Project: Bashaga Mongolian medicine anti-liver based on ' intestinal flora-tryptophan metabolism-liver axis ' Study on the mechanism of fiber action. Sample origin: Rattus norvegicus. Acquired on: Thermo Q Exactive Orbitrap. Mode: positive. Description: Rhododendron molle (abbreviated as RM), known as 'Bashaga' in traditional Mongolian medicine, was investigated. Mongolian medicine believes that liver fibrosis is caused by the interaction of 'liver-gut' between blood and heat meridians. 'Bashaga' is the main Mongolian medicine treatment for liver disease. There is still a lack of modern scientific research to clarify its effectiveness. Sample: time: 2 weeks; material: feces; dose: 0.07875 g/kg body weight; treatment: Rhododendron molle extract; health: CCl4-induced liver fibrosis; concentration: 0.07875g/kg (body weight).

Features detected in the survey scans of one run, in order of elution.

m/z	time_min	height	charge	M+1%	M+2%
139.1119	9.31	2.0e6	-	-	-
427.3209	9.31	1.9e6	-	-	-
639.4864	9.31	1.8e6	1	36	-
143.1068	9.31	1.6e6	-	-	-
241.2163	9.31	1.5e6	-	-	-
121.1015	9.31	1.4e6	-	-	-
223.2057	9.31	1.2e6	-	-	-
129.0912	9.31	1.1e6	-	-	-
125.0963	9.31	1.1e6	-	-	-
349.2736	9.31	1.0e6	-	-	-
286.2739	9.31	8.4e5	-	-	-
109.1016	9.31	7.5e5	-	-	-
199.2059	9.31	7.2e5	-	-	-
481.2927	9.31	7.2e5	-	-	-
115.0757	9.31	6.4e5	-	-	-
498.1451	9.31	6.4e5	-	-	-
111.0808	9.31	5.8e5	-	-	-
165.1639	9.31	5.7e5	-	-	-
137.1326	9.31	5.5e5	-	-	-
380.2092	9.31	5.5e5	-	-	-
372.2895	9.31	5.5e5	-	-	-
327.2507	9.31	5.3e5	-	-	-
300.2535	9.31	5.2e5	-	-	-
415.3028	9.31	4.6e5	-	-	-
211.1405	9.31	4.6e5	-	-	-
305.2690	9.31	4.4e5	-	-	-
833.4789	9.31	4.3e5	1	50	-
402.2122	9.31	4.1e5	-	-	-
827.4652	9.31	3.9e5	-	-	-
395.2226	9.31	3.9e5	-	-	-
491.3733	9.31	3.7e5	-	-	-
515.3711	9.31	3.6e5	-	-	-
645.4609	9.31	2.9e5	-	-	-
769.4236	9.31	2.6e5	-	-	-
136.0217	9.31	2.4e5	-	-	-
485.3603	9.35	1.9e6	1	31	-
556.4059	9.35	1.7e6	1	28	-
455.3517	9.35	1.6e6	1	29	-
437.3418	9.35	1.6e6	-	-	-
412.4147	9.35	9.2e5	-	-	-
473.3620	9.35	5.8e5	-	-	-
443.3522	9.38	2.6e6	1	31	-
203.1431	9.38	1.8e6	-	-	-
175.1482	9.38	1.6e6	-	-	-
133.1013	9.38	1.1e6	-	-	-
231.1744	9.38	1.1e6	-	-	-
457.2929	9.38	9.0e5	-	-	-
173.1326	9.38	8.3e5	-	-	-
161.1325	9.38	8.2e5	-	-	-
590.4263	9.38	6.4e5	-	-	-
397.3471	9.38	6.3e5	-	-	-
177.1275	9.38	6.1e5	-	-	-
352.2842	9.38	5.7e5	-	-	-
145.1013	9.38	5.6e5	-	-	-
119.0859	9.38	5.2e5	-	-	-
381.3150	9.38	4.0e5	-	-	-
213.1637	9.38	3.3e5	-	-	-
435.3469	9.38	3.2e5	-	-	-
105.0703	9.38	2.4e5	-	-	-
245.1900	9.42	2.6e6	-	-	-
347.2944	9.42	2.4e6	1	23	-
189.1639	9.42	2.0e6	-	-	-
203.1795	9.42	1.8e6	-	-	-
219.1744	9.42	1.6e6	-	-	-
313.2525	9.42	1.6e6	-	-	-
331.2628	9.42	1.5e6	-	-	-
457.3292	9.42	1.4e6	1	32	-
327.2681	9.42	1.3e6	-	-	-
259.2057	9.42	1.3e6	-	-	-
217.1951	9.42	1.2e6	-	-	-
497.3605	9.42	1.0e6	-	-	-
385.3101	9.42	1.0e6	-	-	-
205.1588	9.42	9.3e5	-	-	-
468.3835	9.42	8.9e5	-	-	-
215.1794	9.42	8.8e5	-	-	-
303.7008	9.42	8.4e5	-	-	-
375.2892	9.42	8.2e5	-	-	-
233.1899	9.42	8.1e5	-	-	-
501.3557	9.42	7.8e5	-	-	-
200.2276	9.42	7.8e5	-	-	-
449.3358	9.42	7.7e5	-	-	-
193.1588	9.42	7.6e5	-	-	-
159.1170	9.42	7.2e5	-	-	-
201.1639	9.42	6.3e5	-	-	-
339.2681	9.42	6.2e5	-	-	-
531.3659	9.42	5.8e5	-	-	-
551.3945	9.42	5.6e5	-	-	-
417.2437	9.42	4.6e5	-	-	-
546.4016	9.42	4.1e5	-	-	-
275.2005	9.42	3.9e5	-	-	-
465.2978	9.42	3.8e5	-	-	-
372.2438	9.42	3.1e5	-	-	-
174.9569	9.42	2.9e5	-	-	-
371.3272	9.42	2.5e5	-	-	-
131.0857	9.42	2.4e5	-	-	-
413.3777	9.42	2.2e5	-	-	-
316.1829	9.42	2.0e5	-	-	-
512.3794	9.46	2.2e6	1	25	-
353.2687	9.46	1.1e6	-	-	-
585.4724	9.46	1.0e6	-	-	-
437.3028	9.46	7.7e5	-	-	-
359.2015	9.46	6.5e5	2	41	-
582.3372	9.46	6.5e5	-	-	-
354.3187	9.46	6.2e5	-	-	-
529.8833	9.46	5.3e5	-	-	-
502.3742	9.46	5.2e5	-	-	-
529.3335	9.46	4.3e5	-	-	-
484.4727	9.46	2.9e5	-	-	-
507.3287	9.46	2.4e5	-	-	-
295.2632	9.49	5.6e5	-	-	-
389.2680	9.49	3.2e5	-	-	-
412.2564	9.49	3.2e5	-	-	-
271.2631	9.49	2.7e5	-	-	-
327.2894	9.49	2.7e5	-	-	-
463.3031	9.49	2.4e5	-	-	-
559.3959	9.49	1.9e5	-	-	-
468.3532	9.53	2.6e6	1	28	-
507.3689	9.53	1.2e6	2	40	-
473.3084	9.53	7.7e5	-	-	-
499.3762	9.53	4.2e5	-	-	-
415.3564	9.53	3.1e5	-	-	-
272.2584	9.53	2.7e5	-	-	-
781.5093	9.53	2.6e5	-	-	-
847.5476	9.53	2.4e5	-	-	-
592.3244	9.53	2.3e5	-	-	-
413.2668	9.53	2.0e5	-	-	-
310.2739	9.56	2.5e6	-	-	-
593.3327	9.56	8.5e5	-	-	-
487.8332	9.56	8.0e5	-	-	-
485.8576	9.56	6.9e5	-	-	-
499.3238	9.56	4.2e5	-	-	-
825.5350	9.56	2.3e5	-	-	-
326.3782	9.56	2.3e5	-	-	-
490.3095	9.56	1.8e5	-	-	-
463.3427	9.60	2.2e6	2	43	-
359.2945	9.60	2.1e6	-	-	-
399.3258	9.60	2.0e6	1	35	-
432.2668	9.60	2.0e6	2	70	-
309.2424	9.60	1.4e6	1	19	-
277.2162	9.60	1.4e6	-	-	-
429.2823	9.60	1.2e6	-	-	-
433.3675	9.60	8.7e5	-	-	-
465.8204	9.60	7.7e5	-	-	-
454.8291	9.60	6.3e5	-	-	-
451.3031	9.60	4.2e5	-	-	-
383.3673	9.60	3.1e5	-	-	-
110.5221	9.60	3.0e5	-	-	-
476.3111	9.60	2.8e5	-	-	-
850.5275	9.60	2.5e5	-	-	-
182.0179	9.60	2.2e5	-	-	-
453.3360	9.63	2.5e6	1	9	-
235.2420	9.63	2.2e6	-	-	-
546.3530	9.63	2.1e6	1	34	-
141.1274	9.63	2.0e6	-	-	-
394.2037	9.63	1.7e6	-	-	-
193.1588	9.63	1.5e6	-	-	-
161.1326	9.63	1.5e6	-	-	-
179.1431	9.63	1.4e6	-	-	-
443.8072	9.63	1.3e6	2	44	-
165.1275	9.63	1.3e6	-	-	-
471.3463	9.63	1.1e6	-	-	-
123.1171	9.63	1.1e6	-	-	-
207.1745	9.63	1.1e6	-	-	-
147.1169	9.63	1.0e6	-	-	-
163.1482	9.63	1.0e6	-	-	-
435.2069	9.63	1.0e6	-	-	-
441.8315	9.63	9.5e5	-	-	-
151.1118	9.63	9.4e5	-	-	-
111.1172	9.63	9.2e5	-	-	-
181.1588	9.63	8.6e5	-	-	-
432.8163	9.63	7.9e5	-	-	-
864.6238	9.63	7.8e5	-	-	-
255.2106	9.63	7.5e5	1	27	-
291.2318	9.63	7.2e5	1	33	-
197.1537	9.63	6.8e5	-	-	-
221.1901	9.63	5.9e5	-	-	-
363.2891	9.63	5.5e5	-	-	-
457.3672	9.63	5.0e5	-	-	-
309.2786	9.63	4.8e5	-	-	-
137.1325	9.63	4.4e5	-	-	-
550.3862	9.63	3.8e5	-	-	-
519.4045	9.63	3.4e5	-	-	-
133.5302	9.63	3.2e5	-	-	-
803.5221	9.63	3.0e5	2	88	-
316.2846	9.63	2.9e5	-	-	-
806.0006	9.63	2.6e5	-	-	-
439.3416	9.63	2.5e5	-	-	-
125.0963	9.63	2.5e5	-	-	-
721.4869	9.63	2.1e5	-	-	-
433.3173	9.63	2.0e5	-	-	-
411.3256	9.67	1.2e6	-	-	-
273.2212	9.70	1.8e6	1	22	-
380.3006	9.70	1.7e6	-	-	-
820.5985	9.70	1.3e6	1	43	-
385.2560	9.70	9.7e5	-	-	-
368.2593	9.70	9.0e5	-	-	-
421.7942	9.70	6.7e5	2	47	-
326.3053	9.70	6.3e5	-	-	-
341.3049	9.70	5.4e5	-	-	-
410.8036	9.70	3.2e5	-	-	-
825.5529	9.70	2.8e5	-	-	-
302.1857	9.70	2.3e5	-	-	-
759.4965	9.70	2.3e5	-	-	-
291.2682	9.70	2.3e5	-	-	-
418.3396	9.70	1.8e5	-	-	-
307.2266	9.70	1.8e5	-	-	-
467.3133	9.74	7.7e5	-	-	-
471.3089	9.74	6.7e5	-	-	-
781.5300	9.74	6.6e5	-	-	-
355.2820	9.74	6.1e5	-	-	-
419.3151	9.74	5.7e5	-	-	-
368.4491	9.74	3.2e5	-	-	-
529.3373	9.74	3.0e5	-	-	-
368.4007	9.74	2.9e5	-	-	-
367.3359	9.74	2.7e5	-	-	-
891.5203	9.74	2.5e5	-	-	-
332.3312	9.74	2.1e5	-	-	-
388.2223	9.78	2.1e6	2	45	-
341.2299	9.78	1.1e6	-	-	-
383.3310	9.78	1.0e6	1	33	-
405.3516	9.78	9.2e5	1	31	-
217.1952	9.78	8.6e5	-	-	-
737.5042	9.78	8.0e5	-	-	-
165.0912	9.78	5.4e5	-	-	-
233.1900	9.78	4.7e5	-	-	-
247.2056	9.78	4.5e5	-	-	-
338.3052	9.78	4.2e5	-	-	-
215.1794	9.78	3.6e5	-	-	-
365.3205	9.78	3.3e5	-	-	-
205.1588	9.78	3.2e5	-	-	-
201.2350	9.78	3.1e5	-	-	-
570.8330	9.78	2.4e5	-	-	-
221.1536	9.78	2.2e5	-	-	-
333.2786	9.78	2.2e5	-	-	-
336.2380	9.78	1.9e5	-	-	-
340.2846	9.81	1.5e6	-	-	-
501.3557	9.81	1.1e6	-	-	-
336.2744	9.81	1.0e6	-	-	-
319.2478	9.81	6.6e5	-	-	-
775.4379	9.81	5.8e5	1	51	-
293.2109	9.81	5.5e5	-	-	-
358.2951	9.81	4.7e5	-	-	-
391.2841	9.81	4.0e5	-	-	-
746.5262	9.81	3.9e5	-	-	-
328.2845	9.81	3.5e5	-	-	-
311.1263	9.81	2.7e5	-	-	-
554.5139	9.81	2.6e5	-	-	-
399.3585	9.81	1.8e5	-	-	-
330.3366	9.81	1.8e5	-	-	-
373.3102	9.85	1.3e6	1	25	-
499.3242	9.85	8.5e5	-	-	-
693.4758	9.85	8.3e5	-	-	-
461.3624	9.85	4.8e5	-	-	-
370.4045	9.85	3.9e5	-	-	-
203.9712	9.85	2.1e5	-	-	-
464.3736	9.85	2.1e5	-	-	-
409.2714	9.85	1.8e5	-	-	-
287.2581	9.88	2.2e6	-	-	-
451.3183	9.88	1.6e6	-	-	-
219.2108	9.88	1.4e6	-	-	-
419.3519	9.88	1.2e6	-	-	-
649.4485	9.88	1.1e6	-	-	-
397.3100	9.88	8.6e5	-	-	-
702.4991	9.88	5.8e5	-	-	-
542.5144	9.88	3.8e5	-	-	-
627.4667	9.88	3.3e5	-	-	-
269.2475	9.92	2.5e6	-	-	-
490.3617	9.92	1.7e6	-	-	-
391.3206	9.92	1.7e6	1	30	-
293.2474	9.92	1.6e6	-	-	-
605.4228	9.92	1.1e6	-	-	-
481.3287	9.92	7.8e5	1	47	-
583.4409	9.92	3.9e5	-	-	-
242.2478	9.92	3.6e5	-	-	-
403.2829	9.92	3.2e5	-	-	-
398.3863	9.92	2.4e5	-	-	-
512.5038	9.96	1.5e6	-	-	-
417.3361	9.96	1.1e6	-	-	-
307.2632	9.96	8.8e5	-	-	-
658.4730	9.96	8.6e5	1	35	-
480.3206	9.96	6.9e5	-	-	-
423.2893	9.96	5.0e5	-	-	-
539.4158	9.96	4.4e5	-	-	-
444.3553	9.96	2.1e5	-	-	-
461.2877	9.99	1.3e6	2	52	-
369.3153	9.99	1.1e6	-	-	-
561.3970	9.99	1.1e6	-	-	-
393.3513	9.99	9.9e5	-	-	-
359.3057	9.99	7.6e5	-	-	-
413.3413	9.99	5.4e5	-	-	-
614.4469	10.03	1.5e6	1	35	-
401.3417	10.03	1.4e6	-	-	-
517.3711	10.03	1.2e6	-	-	-
314.2689	10.03	1.1e6	-	-	-
389.3050	10.03	9.5e5	-	-	-
578.4204	10.03	8.2e5	-	-	-
495.3078	10.03	7.1e5	-	-	-
833.4792	10.03	6.8e5	-	-	-
495.3894	10.03	5.7e5	-	-	-
420.3553	10.03	4.2e5	-	-	-
572.3669	10.03	3.7e5	-	-	-
901.5883	10.03	2.8e5	-	-	-
302.3054	10.03	2.2e5	-	-	-
573.3165	10.03	2.0e5	-	-	-
473.3451	10.06	2.1e6	-	-	-
570.4209	10.06	2.0e6	1	28	-
379.2844	10.06	1.2e6	-	-	-
303.2319	10.06	1.2e6	-	-	-
413.3047	10.06	4.4e5	-	-	-
407.3365	10.10	1.6e6	-	-	-
835.5492	10.10	4.9e5	-	-	-
411.2872	10.10	2.9e5	-	-	-
174.9568	10.10	2.8e5	-	-	-
860.5414	10.10	2.7e5	-	-	-
380.3369	10.13	2.3e6	-	-	-
525.3398	10.13	2.0e6	1	33	-
397.3426	10.13	2.0e6	-	-	-
297.2403	10.13	1.4e6	-	-	-
336.3107	10.13	1.3e6	-	-	-
415.3207	10.13	1.1e6	-	-	-
455.3139	10.13	9.8e5	-	-	-
397.3829	10.13	7.3e5	-	-	-
241.6479	10.13	6.4e5	-	-	-
520.3845	10.13	5.6e5	-	-	-
354.4095	10.13	4.6e5	-	-	-
249.2576	10.13	4.4e5	-	-	-
110.5221	10.13	4.1e5	-	-	-
305.2472	10.13	3.9e5	-	-	-
863.5260	10.13	3.7e5	-	-	-
879.5739	10.13	2.8e5	2	151	-
690.7702	10.13	2.7e5	3	106	-
591.4612	10.13	2.6e5	-	-	-
479.3133	10.17	2.3e6	-	-	-
421.3101	10.17	1.1e6	-	-	-
112.5200	10.17	7.7e5	-	-	-
531.3503	10.17	6.0e5	-	-	-
816.0129	10.17	4.8e5	2	82	-
857.5618	10.17	4.7e5	2	76	-
645.0924	10.17	4.3e5	-	-	-
772.4903	10.17	3.6e5	-	-	-
834.4818	10.17	3.5e5	-	-	-
838.0272	10.17	3.3e5	2	110	-
882.0521	10.17	3.2e5	-	-	-
475.2513	10.17	2.3e5	-	-	-
381.3152	10.17	2.0e5	-	-	-
158.1904	10.17	1.9e5	-	-	-
487.3241	10.21	1.1e6	-	-	-
352.3209	10.21	8.8e5	-	-	-
471.3461	10.21	7.2e5	-	-	-
794.0001	10.21	6.4e5	-	-	-
813.5357	10.21	5.7e5	2	90	-
747.4973	10.21	5.1e5	-	-	-
130.1540	10.21	4.8e5	-	-	-
836.0498	10.21	4.2e5	-	-	-
918.0770	10.21	4.2e5	-	-	-
860.0382	10.21	3.5e5	-	-	-
631.0867	10.21	2.5e5	-	-	-
675.1119	10.21	2.5e5	-	-	-
942.0667	10.21	2.1e5	-	-	-
393.3474	10.24	2.6e6	1	30	-
279.2319	10.24	2.3e6	-	-	-
381.3481	10.24	2.0e6	-	-	-
441.3361	10.24	1.8e6	1	34	-
358.3315	10.24	1.7e6	-	-	-
423.3256	10.24	8.4e5	-	-	-
463.2804	10.24	3.9e5	-	-	-
241.1798	10.24	2.9e5	-	-	-
616.4097	10.24	2.1e5	-	-	-
425.3415	10.28	2.2e6	-	-	-
342.3003	10.28	1.6e6	-	-	-
633.4698	10.28	8.4e5	-	-	-
517.3524	10.28	7.0e5	-	-	-
936.6091	10.28	6.2e5	2	110	-
161.1325	10.28	5.9e5	-	-	-
791.5229	10.28	4.9e5	2	113	-
676.0953	10.28	4.7e5	3	70	-
727.9605	10.28	4.5e5	-	-	-
355.2841	10.31	2.4e6	-	-	-
443.2979	10.31	1.9e6	-	-	-
245.2263	10.31	1.9e6	-	-	-
870.5698	10.31	1.8e6	2	80	-
331.2243	10.31	1.8e6	1	22	-
851.0344	10.31	1.5e6	1	45	-
892.5831	10.31	1.4e6	2	94	-
873.0474	10.31	1.4e6	2	76	-
112.5197	10.31	1.4e6	-	-	-
277.2162	10.31	1.4e6	-	-	-
442.4618	10.31	1.2e6	1	32	-
284.9108	10.31	8.2e5	-	-	-
632.0696	10.31	7.6e5	3	91	-
917.0735	10.31	7.4e5	2	85	-
340.2846	10.31	7.0e5	-	-	-
875.5243	10.31	6.6e5	-	-	-
645.4271	10.31	6.2e5	3	72	-
374.3033	10.31	5.4e5	-	-	-
661.7542	10.31	5.3e5	-	-	-
771.9873	10.31	5.2e5	-	-	-
646.7448	10.31	4.8e5	3	131	-
112.5177	10.31	4.7e5	-	-	-
749.9738	10.31	4.6e5	2	73	-
